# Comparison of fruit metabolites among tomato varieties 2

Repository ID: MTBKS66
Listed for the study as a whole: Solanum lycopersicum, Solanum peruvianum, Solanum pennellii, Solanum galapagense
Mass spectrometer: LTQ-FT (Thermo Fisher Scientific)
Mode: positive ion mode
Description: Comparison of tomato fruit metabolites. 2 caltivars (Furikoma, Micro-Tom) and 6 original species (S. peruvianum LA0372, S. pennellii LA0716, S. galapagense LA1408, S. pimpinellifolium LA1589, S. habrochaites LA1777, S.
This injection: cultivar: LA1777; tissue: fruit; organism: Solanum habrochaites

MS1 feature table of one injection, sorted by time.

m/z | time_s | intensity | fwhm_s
242.248 | 2724 | 5.2e4 | 7
283.275 | 2724 | 2.0e4 | 11
810.380 | 2724 | 5.4e3 | 25
308.001 | 2725 | 2.3e4 | 11
249.206 | 2725 | 1.7e4 | 47
610.297 | 2727 | 9.9e3 | 17
810.939 | 2727 | 9.5e3 | 20
787.505 | 2731 | 6.3e4 | 9
297.243 | 2731 | 1.5e4 | 16
840.551 | 2733 | 4.9e4 | 11
310.311 | 2733 | 2.8e4 | 11
266.233 | 2733 | 1.9e4 | 22
810.885 | 2733 | 7.5e3 | 14
308.001 | 2734 | 2.8e4 | 8
766.428 | 2734 | 1.2e4 | 8
758.616 | 2734 | 9.7e3 | 23
345.227 | 2736 | 2.7e4 | 8
327.272 | 2736 | 1.2e4 | 122
266.233 | 2738 | 1.7e4 | 17
590.429 | 2739 | 1.5e4 | 17
470.359 | 2741 | 1.3e4 | 56
1367.875 | 2741 | 9.3e3 | 20
377.046 | 2741 | 8.4e3 | 35
310.311 | 2746 | 4.9e4 | 25
810.382 | 2746 | 9.0e3 | 45
378.020 | 2746 | 7.3e3 | 30
381.036 | 2749 | 2.8e4 | 94
143.061 | 2751 | 5.6e3 | 8
760.561 | 2753 | 9.6e3 | 27
546.402 | 2754 | 1.7e4 | 17
1118.685 | 2754 | 7.6e3 | 13
609.313 | 2759 | 7.8e3 | 18
782.573 | 2761 | 1.6e4 | 32
249.206 | 2761 | 1.6e4 | 27
235.175 | 2761 | 8.1e3 | 15
378.020 | 2766 | 5.0e3 | 13
540.604 | 2768 | 1.4e4 | 27
502.375 | 2768 | 1.2e4 | 10
718.517 | 2768 | 5.7e3 | 15
377.047 | 2769 | 8.4e3 | 50
308.001 | 2771 | 2.4e4 | 42
382.030 | 2771 | 1.9e4 | 63
1367.853 | 2771 | 1.8e4 | 54
811.402 | 2771 | 1.3e4 | 33
1101.662 | 2771 | 1.1e4 | 55
541.616 | 2771 | 9.2e3 | 22
717.544 | 2773 | 1.3e4 | 10
540.624 | 2773 | 6.1e3 | 37
236.185 | 2774 | 7.3e4 | 7
609.293 | 2774 | 3.9e4 | 42
309.999 | 2776 | 2.3e4 | 13
1139.616 | 2778 | 8.7e3 | 27
803.499 | 2779 | 7.7e4 | 10
705.425 | 2779 | 1.9e4 | 9
785.489 | 2779 | 1.7e4 | 7
379.035 | 2779 | 1.3e4 | 58
610.299 | 2779 | 8.9e3 | 37
719.537 | 2779 | 8.4e3 | 13
838.536 | 2781 | 5.6e4 | 12
540.957 | 2784 | 8.8e3 | 13
810.885 | 2784 | 6.6e3 | 15
382.024 | 2784 | 5.0e3 | 12
761.582 | 2786 | 1.1e4 | 32
1120.735 | 2788 | 1.4e4 | 8
378.040 | 2789 | 5.0e4 | 38
377.038 | 2789 | 1.3e4 | 50
1124.646 | 2789 | 9.1e3 | 25
810.438 | 2789 | 8.9e3 | 25
345.228 | 2791 | 3.1e4 | 8
308.001 | 2793 | 2.5e4 | 18
738.430 | 2793 | 2.3e4 | 7
309.998 | 2794 | 2.9e4 | 32
1366.856 | 2794 | 1.8e4 | 45
787.505 | 2796 | 2.1e4 | 7
1070.861 | 2796 | 1.0e4 | 32
469.348 | 2796 | 9.0e3 | 29
309.994 | 2796 | 8.3e3 | 18
611.277 | 2796 | 7.0e3 | 22
381.036 | 2801 | 2.5e4 | 23
716.550 | 2801 | 2.0e4 | 128
718.515 | 2801 | 8.7e3 | 48
719.536 | 2803 | 1.3e4 | 32
818.416 | 2803 | 1.0e4 | 38
327.272 | 2803 | 9.7e3 | 41
266.233 | 2805 | 1.8e4 | 132
713.544 | 2805 | 9.6e3 | 20
939.555 | 2806 | 2.3e4 | 17
759.558 | 2808 | 3.1e4 | 76
940.557 | 2808 | 2.3e4 | 8
1271.736 | 2808 | 1.0e4 | 7
712.540 | 2810 | 2.3e4 | 26
249.206 | 2810 | 1.3e4 | 72
609.240 | 2810 | 8.3e3 | 67
308.001 | 2811 | 2.3e4 | 56
540.622 | 2816 | 6.3e3 | 15
345.228 | 2818 | 1.4e4 | 8
1103.710 | 2818 | 1.2e4 | 10
236.186 | 2818 | 1.1e4 | 10
716.566 | 2818 | 7.1e3 | 20
403.234 | 2819 | 2.1e4 | 11
553.265 | 2821 | 8.9e3 | 11
378.020 | 2823 | 5.4e3 | 23
380.040 | 2828 | 5.6e3 | 25
1366.860 | 2829 | 1.8e4 | 10
1118.689 | 2829 | 8.3e3 | 28
750.522 | 2829 | 7.7e3 | 16
235.175 | 2831 | 8.1e3 | 41
758.508 | 2831 | 6.4e3 | 26
716.539 | 2832 | 5.2e4 | 94
1253.539 | 2832 | 1.0e4 | 23
382.025 | 2832 | 5.0e3 | 11
381.032 | 2832 | 4.8e3 | 8
378.040 | 2834 | 4.7e4 | 20
309.998 | 2834 | 2.3e4 | 21
716.468 | 2834 | 1.1e4 | 99
1101.662 | 2834 | 7.0e3 | 21
382.030 | 2836 | 2.0e4 | 41
379.035 | 2836 | 1.4e4 | 183
398.253 | 2836 | 1.0e4 | 31
345.283 | 2836 | 9.7e3 | 23
470.358 | 2837 | 1.2e4 | 41
380.043 | 2837 | 8.1e3 | 24
717.513 | 2839 | 4.2e4 | 118
381.037 | 2839 | 3.0e4 | 38
1366.852 | 2839 | 1.9e4 | 36
1432.047 | 2839 | 1.4e4 | 15
782.572 | 2839 | 9.1e3 | 11
376.023 | 2841 | 5.6e3 | 23
717.555 | 2844 | 9.3e3 | 44
1124.647 | 2846 | 8.0e3 | 21
716.565 | 2846 | 6.6e3 | 25
697.486 | 2847 | 9.8e3 | 15
380.042 | 2847 | 7.9e3 | 31
610.297 | 2849 | 1.1e4 | 29
381.036 | 2852 | 2.4e4 | 23
470.358 | 2852 | 1.3e4 | 41
609.312 | 2852 | 7.4e3 | 24
726.362 | 2854 | 9.4e3 | 21
541.615 | 2854 | 9.0e3 | 11
309.998 | 2855 | 2.3e4 | 13
1101.662 | 2855 | 8.1e3 | 10
379.044 | 2855 | 6.8e3 | 15
862.551 | 2857 | 1.3e4 | 59
782.572 | 2857 | 1.0e4 | 18
540.937 | 2859 | 8.5e3 | 21
818.918 | 2860 | 1.0e4 | 29
540.623 | 2860 | 6.3e3 | 20
236.185 | 2862 | 7.7e4 | 7
757.562 | 2865 | 1.3e4 | 163
378.039 | 2867 | 4.9e4 | 60
308.001 | 2867 | 2.6e4 | 33
309.998 | 2867 | 2.2e4 | 10
382.030 | 2867 | 2.0e4 | 101
759.546 | 2867 | 1.1e4 | 10
811.403 | 2867 | 7.6e3 | 41
376.050 | 2867 | 7.4e3 | 65
377.038 | 2868 | 1.4e4 | 77
898.635 | 2870 | 1.4e4 | 38
810.437 | 2870 | 9.7e3 | 14
1367.853 | 2870 | 8.6e3 | 8
607.253 | 2870 | 6.4e3 | 20
377.043 | 2875 | 7.9e4 | 9
309.998 | 2875 | 2.2e4 | 9
585.442 | 2875 | 1.1e4 | 25
585.454 | 2877 | 4.9e4 | 25
747.509 | 2877 | 4.7e4 | 25
380.043 | 2877 | 7.7e3 | 20
764.536 | 2879 | 4.6e4 | 28
1103.710 | 2879 | 1.4e4 | 20
540.939 | 2879 | 9.3e3 | 14
427.394 | 2879 | 7.9e3 | 15
716.539 | 2880 | 3.4e4 | 61
1253.539 | 2880 | 1.2e4 | 13
1120.736 | 2880 | 1.1e4 | 15
750.524 | 2880 | 8.4e3 | 7
748.512 | 2882 | 1.9e4 | 27
1272.740 | 2882 | 1.8e4 | 30
311.996 | 2882 | 6.9e3 | 13
716.566 | 2882 | 5.5e3 | 20
336.327 | 2884 | 1.9e4 | 20
393.230 | 2884 | 9.2e3 | 10
717.555 | 2884 | 7.4e3 | 25
1273.743 | 2889 | 1.0e4 | 18
376.023 | 2889 | 6.3e3 | 12
787.611 | 2890 | 1.4e4 | 76
786.498 | 2890 | 1.0e4 | 10
355.285 | 2892 | 2.5e4 | 7
236.184 | 2894 | 8.4e4 | 12
986.614 | 2897 | 1.5e4 | 7
810.386 | 2897 | 1.1e4 | 7
381.037 | 2899 | 2.7e4 | 35
609.312 | 2899 | 1.1e4 | 20
717.543 | 2899 | 1.0e4 | 19
611.277 | 2899 | 8.3e3 | 58
1038.491 | 2900 | 1.3e4 | 71
663.455 | 2900 | 1.0e4 | 14
377.047 | 2900 | 7.5e3 | 17
541.270 | 2900 | 6.7e3 | 12
610.262 | 2900 | 6.5e3 | 29
608.270 | 2900 | 6.3e3 | 15
